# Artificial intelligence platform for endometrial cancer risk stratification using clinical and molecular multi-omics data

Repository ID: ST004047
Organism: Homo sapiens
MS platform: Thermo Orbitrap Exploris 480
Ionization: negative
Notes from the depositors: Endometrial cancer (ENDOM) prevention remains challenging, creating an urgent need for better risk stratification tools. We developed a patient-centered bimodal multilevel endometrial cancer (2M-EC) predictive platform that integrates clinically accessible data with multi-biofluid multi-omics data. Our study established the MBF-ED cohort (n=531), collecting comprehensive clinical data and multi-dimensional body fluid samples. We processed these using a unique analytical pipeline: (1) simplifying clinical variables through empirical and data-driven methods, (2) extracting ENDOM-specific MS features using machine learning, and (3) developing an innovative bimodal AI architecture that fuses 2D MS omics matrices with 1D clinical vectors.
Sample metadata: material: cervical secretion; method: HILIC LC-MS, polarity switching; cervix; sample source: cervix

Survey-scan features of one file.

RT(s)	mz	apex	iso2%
30	107.025	3.8e6	-
30	477.162	3.8e6	-
30	318.211	3.8e6	-
30	239.075	3.6e6	-
30	291.200	2.3e8	5
30	305.216	1.9e8	4
30	238.077	5.3e7	-
30	383.153	1.7e7	-
30	327.164	1.5e7	-
30	146.908	1.3e7	-
30	145.014	1.2e7	-
30	296.259	1.1e7	-
30	189.004	1.0e7	-
30	235.841	9.2e6	-
30	237.839	8.8e6	-
30	274.193	8.3e6	-
30	147.947	8.2e6	-
30	216.015	7.9e6	-
30	303.765	7.5e6	-
30	124.991	6.8e6	-
30	103.957	5.8e6	-
30	459.327	5.2e6	-
30	409.311	4.5e6	-
30	149.945	4.2e6	-
30	206.960	4.1e6	-
30	467.214	3.9e6	-
30	301.767	3.8e6	-
30	617.357	3.5e6	-
31	277.184	2.1e8	4
31	374.245	1.9e8	-
31	277.166	1.5e8	-
31	114.936	1.3e8	36
31	203.869	2.3e7	-
31	205.867	2.2e7	-
31	199.007	2.2e7	-
31	239.086	2.0e7	-
31	363.185	2.0e7	-
31	214.833	1.3e7	-
31	212.835	1.1e7	-
31	255.233	1.0e7	-
31	381.196	9.6e6	-
31	91.030	9.5e6	-
31	123.902	8.6e6	-
31	294.800	7.8e6	-
31	279.162	7.1e6	-
31	292.802	6.9e6	-
31	268.228	6.7e6	-
31	221.155	6.6e6	-
31	89.024	5.0e6	-
31	216.830	4.8e6	-
31	207.865	4.8e6	-
31	337.133	4.6e6	-
31	272.096	4.6e6	-
31	233.104	4.3e6	-
31	283.264	4.0e6	-
31	223.028	3.8e6	-
31	125.900	3.5e6	-
31	319.195	3.4e6	-
31	332.174	3.3e6	-
32	248.133	1.3e7	-
32	207.012	1.1e7	-
32	218.997	1.0e7	-
32	209.990	1.0e7	-
32	212.909	9.3e6	-
32	227.997	8.4e6	-
32	150.921	8.0e6	-
32	176.924	4.8e6	-
32	474.363	3.7e6	-
32	110.976	4.6e7	-
33	413.200	1.1e7	-
33	146.966	1.0e7	-
33	161.914	9.7e6	-
34	188.039	3.9e7	4
34	269.212	3.4e6	-
34	180.034	2.9e7	4
34	390.268	2.4e7	-
34	228.070	1.1e7	-
34	293.161	7.5e6	-
34	388.253	6.8e6	-
34	473.218	5.5e6	-
34	386.237	3.5e6	-
34	294.244	3.3e6	-
35	171.012	2.5e7	-
35	362.237	1.2e7	-
35	137.024	9.9e6	-
35	204.981	4.9e6	-
36	224.062	5.9e7	-
36	200.014	1.3e7	-
36	356.280	6.0e6	-
36	193.091	5.7e6	-
36	225.059	5.2e6	-
36	135.045	4.7e6	-
36	490.357	4.0e6	-
36	843.517	3.5e6	-
36	116.929	1.7e7	-
36	316.188	7.6e6	-
36	251.114	6.5e6	-
36	142.958	6.3e6	-
36	121.030	4.4e6	-
36	232.059	3.8e6	-
37	819.517	1.4e7	-
37	225.070	6.1e6	-
37	865.502	5.8e6	-
38	365.342	1.7e7	-
38	817.502	1.4e7	-
38	795.517	1.1e7	-
38	119.976	9.9e6	-
38	363.327	8.9e6	-
38	240.015	8.3e6	-
38	793.502	7.6e6	-
38	359.296	7.5e6	-
38	797.532	5.8e6	26
38	182.046	3.5e6	-
38	87.009	1.2e8	-
38	331.264	8.6e7	-
38	337.311	4.5e7	-
38	263.023	1.1e7	-
38	335.296	8.4e6	-
38	95.952	7.7e6	-
38	333.280	5.8e6	-
38	228.045	4.0e6	-
38	112.955	4.0e6	-
39	309.280	6.7e7	-
39	329.249	3.6e7	-
39	321.210	1.7e7	-
39	427.227	1.5e7	-
39	194.046	9.6e6	-
39	299.202	7.8e6	-
39	267.114	3.8e6	-
40	303.233	5.2e8	2
40	305.249	9.9e7	-
40	327.233	9.6e7	-
40	307.264	6.7e7	-
40	204.923	3.6e7	-
40	769.502	3.4e7	-
40	771.517	3.2e7	-
40	206.920	2.9e7	-
40	248.080	2.1e7	-
40	295.264	8.6e6	-
40	757.538	5.3e6	-
40	297.280	5.0e6	-
40	743.487	4.4e6	-
40	259.243	3.9e6	-
40	746.505	3.3e6	-
40	283.264	1.1e9	2
40	281.248	9.4e8	-
40	293.179	8.8e7	-
40	189.034	4.9e7	-
40	122.976	1.7e7	-
40	301.217	1.2e7	-
40	596.525	7.8e6	-
40	171.103	7.3e6	-
40	241.072	6.9e6	-
40	114.020	4.4e6	-
40	609.487	3.7e6	-
40	374.291	3.6e6	-
41	279.233	7.6e8	-
41	269.249	1.4e8	-
41	267.233	3.4e7	-
41	149.987	2.6e7	-
41	246.075	2.5e7	-
41	116.928	2.3e7	-
41	178.054	1.2e7	-
41	250.112	1.2e7	-
41	585.488	4.1e6	-
41	411.384	4.1e6	-
41	207.139	4.1e6	-
41	210.064	3.6e6	-
41	255.233	4.1e9	1
41	253.217	1.5e8	17
41	403.262	4.0e7	-
41	277.217	3.6e7	-
41	533.455	2.0e7	-
41	305.225	7.7e6	-
41	568.494	7.6e6	-
41	385.169	5.9e6	-
41	750.508	5.7e6	-
41	278.249	5.4e6	-
41	232.028	4.9e6	-
41	149.061	4.5e6	-
42	241.217	2.1e8	-
42	375.230	1.1e8	-
42	222.992	7.1e7	-
42	175.018	6.8e7	-
42	321.220	3.0e7	-
42	365.246	1.6e7	-
42	415.227	1.5e7	-
42	295.957	1.1e7	-
42	239.201	7.7e6	-
42	337.236	6.5e6	-
42	136.991	6.4e6	-
42	185.009	5.5e6	-
42	296.259	5.2e6	-
42	79.957	4.8e6	-
42	202.029	4.5e6	-
43	227.202	5.3e8	-
43	271.228	6.5e7	-
43	398.273	4.4e7	-
43	83.025	3.6e7	-
43	319.228	1.8e7	-
43	371.172	1.6e7	-
43	225.186	1.4e7	-
43	313.238	3.8e6	-
43	370.242	4.8e7	-
43	419.257	3.5e7	-
43	213.186	3.4e7	-
43	391.226	2.0e7	-
43	409.272	1.7e7	-
43	214.108	5.2e6	-
43	257.212	4.7e6	-
43	387.185	4.2e6	-
43	216.045	3.6e6	-
44	129.056	9.8e8	-
44	199.170	2.3e8	-
44	78.919	4.7e7	-
44	412.289	1.7e7	-
44	101.061	1.0e7	-
44	279.614	8.7e6	-
44	796.520	4.5e6	-
44	356.227	4.5e6	-
45	370.278	1.5e8	5
45	747.518	4.8e7	-
45	769.502	4.3e7	-
45	771.517	4.1e7	-
45	194.013	3.7e7	4
45	745.502	3.2e7	-
45	255.088	3.0e7	-
45	229.039	2.9e7	-
45	314.270	2.8e7	-
45	773.533	2.3e7	-
45	356.263	2.0e7	-
45	384.258	1.6e7	-
45	178.054	1.5e7	-
45	309.171	7.4e6	-
45	185.155	6.6e6	-
45	386.255	4.3e6	-
45	180.842	3.8e6	-
45	248.080	3.2e8	-
45	80.917	2.5e8	-
45	342.247	1.5e8	4
45	115.040	1.2e8	-
45	241.072	7.4e7	-
45	299.259	6.8e7	-
45	297.244	5.9e7	-
45	157.123	4.5e7	-
45	497.167	3.5e7	-
45	249.077	2.3e7	-
45	171.139	1.6e7	-
45	393.313	1.5e7	-
45	314.216	1.4e7	-
45	273.065	1.4e7	-
45	243.044	1.2e7	-
45	330.265	1.1e7	-
45	312.254	1.0e7	-
45	317.091	9.4e6	-
45	269.212	8.9e6	-
45	265.157	8.8e6	-
45	295.228	8.5e6	-
45	169.123	8.3e6	-
45	247.072	7.5e6	-
45	236.105	7.5e6	-
45	221.155	6.9e6	-
45	185.118	4.7e6	-
45	178.844	4.7e6	-
45	183.103	4.6e6	-
45	292.228	3.5e6	-
45	285.243	3.3e6	-
46	427.300	5.1e7	-
46	143.108	4.1e7	-
46	149.061	3.3e7	-
46	593.479	1.9e7	-
46	342.228	1.8e7	-
46	209.155	1.8e7	-
46	445.332	1.5e7	-
46	72.993	1.4e7	-
46	595.494	1.4e7	-
46	557.457	1.3e7	-
46	400.272	1.2e7	-
46	239.031	1.2e7	-
46	129.092	1.1e7	-
46	573.452	1.1e7	-
46	575.468	1.1e7	-
46	253.145	9.9e6	-
46	447.348	9.7e6	-
46	165.092	9.4e6	-
46	591.463	8.1e6	-
46	328.249	8.0e6	-
46	517.390	7.5e6	-
46	89.024	7.4e6	-
46	243.197	6.9e6	-
46	213.150	6.5e6	-
46	311.223	6.2e6	-
46	473.364	5.9e6	-
46	501.395	5.6e6	-
46	315.254	5.5e6	-
46	449.363	5.4e6	-
46	577.483	5.1e6	-
46	313.239	5.0e6	-
46	519.406	4.9e6	-
46	559.473	4.9e6	-
46	186.114	4.9e6	-
46	167.108	4.8e6	-
46	521.422	4.6e6	-
46	187.134	4.6e6	-
46	358.224	4.3e6	-
46	176.072	4.3e6	-
46	409.217	4.3e6	-
46	388.270	3.7e6	-
46	495.405	3.6e6	-
46	720.494	3.5e6	-
47	816.576	3.3e7	-
47	746.511	2.8e7	-
47	748.525	2.7e7	-
47	840.575	2.3e7	-
47	742.539	2.0e7	-
47	842.591	2.0e7	-
47	766.539	1.9e7	-
47	844.606	1.5e7	16
47	419.258	1.3e7	-
47	768.554	1.1e7	-
47	740.523	9.4e6	-
47	738.507	8.3e6	-
47	764.522	8.3e6	-
47	762.508	8.1e6	-
47	770.570	8.0e6	-
47	744.554	7.8e6	-
47	327.181	7.3e6	-
47	698.515	7.0e6	-
47	179.058	6.2e6	-
47	868.607	6.2e6	-
47	834.529	6.1e6	-
47	866.591	5.2e6	-
47	776.557	4.7e6	-
47	726.545	4.6e6	-
47	311.140	4.3e6	-
47	865.577	4.3e6	-
47	794.571	4.3e6	-
47	775.546	4.2e6	-
47	826.597	3.6e6	-
47	828.615	3.5e6	-
47	140.986	2.0e7	-
47	329.190	2.0e7	-
47	885.549	1.1e7	14
47	810.529	4.8e6	-
49	94.981	6.8e6	-
49	78.919	1.3e8	-
49	337.236	4.0e6	-
51	140.986	5.1e7	4
51	185.013	1.3e7	6
53	130.059	3.6e6	-
53	115.004	3.5e6	-
55	129.056	5.2e7	-
55	370.279	1.9e7	-
55	342.247	2.8e7	-
55	150.023	7.3e6	-
55	94.981	5.3e6	-
55	747.518	3.4e6	-
57	115.040	2.5e7	-
57	273.034	6.6e6	-
58	179.997	3.7e6	-
59	149.061	6.4e6	-
59	207.008	5.6e6	5
60	122.976	8.3e6	-
62	141.017	7.2e6	-
62	112.999	6.1e6	-
63	125.036	3.4e6	-
65	422.328	2.6e7	4
66	79.957	4.3e6	-
69	80.965	7.9e6	-
69	163.018	9.6e7	5
69	136.007	8.5e7	5
69	111.020	3.8e7	-
69	79.957	6.7e6	-
69	101.024	5.7e6	-
70	80.965	9.0e6	-
72	300.039	2.4e7	-
72	119.050	3.5e6	-
73	115.076	7.4e6	-
74	119.976	4.2e7	-
74	116.929	2.9e7	-
74	257.078	5.7e6	-
74	94.981	4.9e6	-
74	100.934	3.3e6	-
77	273.034	4.3e6	-
79	129.019	8.8e6	-
79	191.020	6.6e6	5
80	94.981	4.1e6	-
85	136.007	8.6e6	-
86	75.009	4.7e6	-
87	248.080	1.1e7	-
87	149.061	4.9e6	-
87	183.030	9.4e6	-
87	111.020	7.5e6	-
87	94.981	5.7e6	-
88	121.029	5.2e7	-
88	170.997	8.6e6	-
88	171.103	4.4e6	-
88	99.009	3.3e6	-
90	748.528	5.5e6	-
90	750.544	4.1e6	-
